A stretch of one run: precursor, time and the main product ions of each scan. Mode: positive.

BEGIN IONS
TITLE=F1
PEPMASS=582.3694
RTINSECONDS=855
145.9570 18
165.0945 19
200.1082 20
201.0025 21
322.2201 21
382.0243 23
466.1057 75
484.3136 25
555.4186 21
582.3704 999
END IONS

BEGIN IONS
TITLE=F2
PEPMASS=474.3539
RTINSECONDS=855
172.1167 999
173.1184 237
174.1119 195
175.1134 47
210.0744 38
472.3405 85
472.3742 79
472.4219 38
END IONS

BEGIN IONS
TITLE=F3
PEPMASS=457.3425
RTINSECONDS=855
189.0132 20
200.2102 19
227.2002 13
455.3256 28
455.4010 20
457.3462 999
END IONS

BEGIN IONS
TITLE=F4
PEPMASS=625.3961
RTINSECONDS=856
157.0657 18
199.0888 39
271.1622 18
287.1478 23
553.8542 26
601.9852 22
622.9345 18
623.3677 26
623.3955 36
625.3951 999
END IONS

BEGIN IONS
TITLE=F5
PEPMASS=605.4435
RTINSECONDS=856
226.9484 210
226.9679 242
299.2487 210
603.4430 999
END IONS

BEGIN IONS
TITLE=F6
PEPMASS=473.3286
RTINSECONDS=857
172.1160 999
173.1192 129
174.1112 61
286.0275 24
288.0276 21
471.1202 49
471.3655 105
END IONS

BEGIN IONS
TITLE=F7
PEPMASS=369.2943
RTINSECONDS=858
175.1137 57
213.1554 56
232.0881 103
233.0846 71
270.1366 66
324.3211 999
325.3346 276
325.3692 113
326.3676 57
367.4068 68
END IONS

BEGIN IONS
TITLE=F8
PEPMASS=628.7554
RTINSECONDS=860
186.0926 81
244.1233 64
261.1243 62
271.1610 55
318.2419 61
387.0214 55
511.0690 57
625.3908 100
626.3975 999
628.7567 800
END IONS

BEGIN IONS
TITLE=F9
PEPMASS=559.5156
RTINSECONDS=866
174.1530 299
204.0486 299
317.2061 394
442.3145 455
487.4080 476
557.3454 374
557.3781 462
557.4233 999
557.4744 449
END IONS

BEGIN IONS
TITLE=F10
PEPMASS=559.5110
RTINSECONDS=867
191.0664 73
323.1028 64
522.2822 70
557.4265 275
559.5062 999
END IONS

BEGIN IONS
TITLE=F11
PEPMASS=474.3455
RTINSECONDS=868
148.9981 29
156.9723 25
172.1165 474
173.1174 146
174.1128 68
288.0328 45
427.2112 25
455.2948 24
472.3262 61
474.3452 999
END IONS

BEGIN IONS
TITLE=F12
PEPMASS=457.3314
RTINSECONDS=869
145.1233 312
167.1022 328
183.0973 354
315.1328 286
320.2560 448
333.2141 370
347.0930 333
389.2218 338
455.3204 999
455.4312 500
END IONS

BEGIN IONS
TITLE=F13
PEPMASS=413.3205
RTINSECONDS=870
148.0249 27
172.1143 40
186.1661 31
206.1766 36
344.2362 34
349.1953 28
350.3087 33
371.1600 30
411.1801 43
413.3208 999
END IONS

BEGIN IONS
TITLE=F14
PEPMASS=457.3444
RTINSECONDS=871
162.9971 12
232.1257 13
313.1553 17
315.1115 16
316.2410 13
320.2584 29
331.1175 18
439.2049 13
455.3426 27
457.3478 999
END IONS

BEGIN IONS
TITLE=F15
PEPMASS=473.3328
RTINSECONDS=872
172.1155 999
173.1163 106
174.1087 47
194.1136 30
226.9516 29
288.0398 33
405.1604 24
471.0874 48
471.1166 32
471.3783 111
END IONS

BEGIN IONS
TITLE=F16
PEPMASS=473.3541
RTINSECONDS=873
172.1165 999
173.1206 258
174.1146 62
229.0822 34
286.0280 44
288.0265 41
471.1026 80
471.1418 33
471.3400 133
471.3636 133
END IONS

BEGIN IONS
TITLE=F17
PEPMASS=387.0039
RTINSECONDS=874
171.1059 27
172.1112 30
172.1332 32
184.9807 25
201.9406 38
211.9396 39
256.2596 30
294.3117 138
295.3319 39
385.2914 999
END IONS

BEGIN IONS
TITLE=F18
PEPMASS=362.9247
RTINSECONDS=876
158.9656 999
177.1304 131
218.0185 183
226.9555 387
227.9617 92
296.2555 108
300.1645 96
361.1163 76
361.2001 108
361.2529 76
END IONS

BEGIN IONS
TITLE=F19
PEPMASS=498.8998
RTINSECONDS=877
158.9666 999
199.0911 84
220.9408 95
226.9506 978
236.9299 117
275.1613 136
282.9154 74
365.1015 115
366.3098 80
466.3041 72
END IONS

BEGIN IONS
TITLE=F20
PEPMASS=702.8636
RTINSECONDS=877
158.9644 289
165.1667 77
184.0732 999
226.9500 474
230.9861 95
288.9275 80
293.8567 80
362.9236 80
365.8568 79
375.8212 92
END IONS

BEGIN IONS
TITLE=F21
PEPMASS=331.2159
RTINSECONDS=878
172.8650 368
176.8782 263
186.8691 356
190.8703 874
200.8685 361
204.8842 496
206.8763 283
208.8811 619
222.8962 261
331.2163 999
END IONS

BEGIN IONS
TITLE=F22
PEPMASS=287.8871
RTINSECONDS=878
156.8737 387
172.8668 862
180.8878 364
189.8762 321
190.8700 999
190.8915 402
200.8653 367
208.8857 480
222.8927 359
226.8928 432
END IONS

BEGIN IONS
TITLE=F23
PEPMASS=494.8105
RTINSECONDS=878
190.8729 214
226.8940 237
316.7939 266
318.7879 999
319.8040 297
336.7968 274
363.7882 391
368.7654 243
408.7925 548
426.7958 282
END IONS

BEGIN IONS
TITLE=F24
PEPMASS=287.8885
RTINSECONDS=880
156.8741 215
172.8637 684
180.8857 244
190.8716 999
200.8658 491
204.8915 276
208.8931 430
222.8994 352
226.8945 246
238.8959 233
END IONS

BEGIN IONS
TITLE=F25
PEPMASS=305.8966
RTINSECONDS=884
145.8767 733
163.8854 284
173.8692 999
179.8855 234
187.8560 206
189.8778 408
190.8752 371
191.8806 540
201.8647 280
235.8762 201
END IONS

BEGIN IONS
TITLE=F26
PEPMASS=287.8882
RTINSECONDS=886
156.8691 279
162.8766 163
172.8626 442
188.8793 168
190.8733 999
200.8713 266
204.8863 165
208.8802 451
222.8997 142
240.9101 141
END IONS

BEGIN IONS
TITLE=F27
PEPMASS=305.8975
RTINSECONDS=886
145.8762 697
162.8818 287
163.8882 506
171.8703 301
172.8647 580
173.8692 999
177.8988 289
190.8707 340
191.8801 388
211.9067 287
END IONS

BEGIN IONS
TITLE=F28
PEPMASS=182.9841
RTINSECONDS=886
145.9921 999
148.0042 68
150.9703 171
156.9407 89
156.9567 81
157.0051 76
159.0327 80
159.9632 71
160.0162 86
164.9778 60
END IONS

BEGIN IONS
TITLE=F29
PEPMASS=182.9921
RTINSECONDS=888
145.9909 999
146.9923 69
150.9743 161
156.9480 113
158.9443 71
159.9679 136
160.0061 211
160.9931 90
173.9797 107
178.0222 111
END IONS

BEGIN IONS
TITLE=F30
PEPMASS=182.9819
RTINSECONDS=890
145.9887 999
146.9734 47
146.9977 70
149.9692 46
149.9838 75
150.9724 150
151.9774 64
159.9709 54
160.0077 180
164.9818 63
END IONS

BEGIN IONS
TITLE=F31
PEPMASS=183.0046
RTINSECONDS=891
145.9908 999
150.9715 244
155.9006 49
156.9456 56
157.0037 52
160.0062 165
164.0044 51
164.9880 99
168.9741 64
END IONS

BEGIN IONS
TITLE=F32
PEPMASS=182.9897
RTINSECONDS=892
144.9205 177
145.9916 999
150.9681 467
158.9146 84
159.9792 166
160.0045 210
162.0304 87
162.9947 136
164.0036 112
164.9853 89
END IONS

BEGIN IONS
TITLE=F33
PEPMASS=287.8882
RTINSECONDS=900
156.8660 330
162.8792 219
171.8686 207
172.8626 474
180.8877 221
188.8790 199
190.8730 999
200.8676 411
208.8830 359
226.8899 222
END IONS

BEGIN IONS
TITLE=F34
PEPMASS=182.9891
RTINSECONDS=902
145.9901 999
146.9901 117
147.0119 84
150.9722 93
158.9213 105
158.9475 109
160.0113 134
162.9062 164
164.0012 93
167.9840 80
END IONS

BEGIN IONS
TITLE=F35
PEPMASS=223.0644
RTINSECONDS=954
145.9930 175
159.9700 307
160.0080 132
189.0218 94
191.0016 985
192.0021 142
207.0284 316
208.0281 103
209.0102 999
210.0091 228
END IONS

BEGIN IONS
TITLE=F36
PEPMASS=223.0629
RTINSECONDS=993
145.9968 162
155.9855 116
159.9737 209
191.0033 866
192.0050 135
193.0008 228
207.0417 303
208.0295 129
209.0140 999
210.0085 207
END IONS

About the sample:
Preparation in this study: Culture on 10% cheese curd agar 3 days, acetonitrile extraction with sonication 1 h, dried, redissolved in methanol; UPLC C18, water/ACN 0.1% formic acid gradient 10-100% B; Bruker compact or Impact II qTOF.
Run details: method: Bruker compact qTOF, 90% methanol; extract: acetonitrile; medium: 10% cheese curd agar; run type: medium control
Data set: 20200311 Pseudomonas psychrophila sp JB418 MS2
Accession: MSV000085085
